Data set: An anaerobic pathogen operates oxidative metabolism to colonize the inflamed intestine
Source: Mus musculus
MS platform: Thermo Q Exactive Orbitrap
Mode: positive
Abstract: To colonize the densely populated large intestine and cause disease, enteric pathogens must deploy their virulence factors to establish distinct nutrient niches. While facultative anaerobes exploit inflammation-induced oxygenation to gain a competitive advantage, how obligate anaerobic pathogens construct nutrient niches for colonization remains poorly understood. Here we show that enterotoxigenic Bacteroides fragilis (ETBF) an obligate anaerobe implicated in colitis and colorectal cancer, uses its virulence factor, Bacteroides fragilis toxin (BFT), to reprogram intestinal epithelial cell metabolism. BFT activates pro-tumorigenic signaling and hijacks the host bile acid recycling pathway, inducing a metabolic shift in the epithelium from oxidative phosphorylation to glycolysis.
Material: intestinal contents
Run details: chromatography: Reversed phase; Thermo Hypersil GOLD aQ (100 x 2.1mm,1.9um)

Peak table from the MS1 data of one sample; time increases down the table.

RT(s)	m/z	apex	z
459	118.0862	1.9e6	-
460	702.3308	5.4e6	3
460	279.1703	1.2e6	1
460	330.2386	9.8e5	1
460	428.2742	9.4e5	2
460	74.0964	1.3e6	-
460	540.3040	9.2e5	-
460	540.0533	8.0e5	2
460	83.0609	7.9e5	-
463	83.0609	9.3e5	-
464	442.2702	2.0e6	1
465	83.0609	8.2e5	-
465	74.0964	1.2e6	-
466	335.1602	1.6e6	1
466	177.0548	8.1e5	1
469	118.0862	1.9e6	-
469	565.1554	1.4e6	1
469	74.0964	1.2e6	-
470	394.1974	9.6e5	1
470	356.2054	8.0e5	2
471	252.0868	1.4e6	1
471	234.1490	1.3e6	1
472	555.2520	2.4e6	1
472	83.0609	8.5e5	1
472	577.2339	1.6e6	1
473	74.0964	1.2e6	-
474	118.0862	1.9e6	-
475	413.1743	2.1e6	1
475	83.0609	8.9e5	-
475	85.0846	8.6e5	-
477	438.2769	1.1e6	2
477	292.5203	7.9e5	3
477	83.0609	8.0e5	-
478	559.3088	1.1e6	1
478	118.0862	1.9e6	-
478	74.0964	1.3e6	-
479	440.2545	3.3e6	1
479	438.7506	1.2e6	2
479	83.0609	8.4e5	-
481	316.2231	8.3e5	1
481	422.2020	8.3e5	1
482	405.1690	1.8e6	1
482	297.1445	4.5e6	1
482	319.1264	1.9e6	1
482	342.2023	1.6e6	1
482	548.3241	2.9e6	2
484	83.0609	9.4e5	-
485	83.0609	8.6e5	-
486	118.0862	2.0e6	-
486	74.0964	1.4e6	-
486	302.2074	1.1e6	1
487	279.1704	9.4e5	1
487	581.3129	1.7e6	2
489	83.0609	8.7e5	-
491	423.1982	1.5e6	1
492	83.0609	8.2e5	-
494	365.1708	3.0e6	1
494	338.7233	9.8e5	2
494	74.0964	1.2e6	-
495	226.1439	3.1e6	-
495	289.2122	1.1e6	1
496	416.2503	7.8e5	2
496	438.2388	1.6e6	1
496	440.2544	1.5e6	1
497	74.0964	1.3e6	-
497	222.0762	1.6e6	1
499	395.1814	1.5e6	1
500	83.0609	8.3e5	-
501	147.0441	9.8e5	-
502	118.0862	2.0e6	-
502	74.0964	1.3e6	-
502	83.0609	9.9e5	-
502	292.2019	1.7e6	1
502	147.0441	1.6e6	-
503	332.2180	1.2e6	1
503	85.0846	1.0e6	-
505	491.7370	1.6e6	2
505	328.1867	1.5e6	1
505	271.0602	4.1e6	1
506	455.9753	2.2e6	-
506	455.7246	2.1e6	2
506	607.2971	1.9e6	3
507	585.3300	2.0e6	2
508	83.0609	9.2e5	-
508	118.0862	2.0e6	-
508	74.0964	1.2e6	-
510	118.0862	1.9e6	-
510	441.1822	9.0e5	1
511	302.2075	8.6e5	1
515	291.0975	3.5e6	1
515	118.0862	1.9e6	-
516	118.0861	2.0e6	-
516	85.0846	8.4e5	-
517	74.0964	1.5e6	-
517	403.2550	2.0e6	1
518	468.2493	4.5e6	1
518	234.1488	1.0e6	1
519	524.9388	9.6e5	3
520	397.1792	2.0e6	-
521	206.0813	1.1e6	-
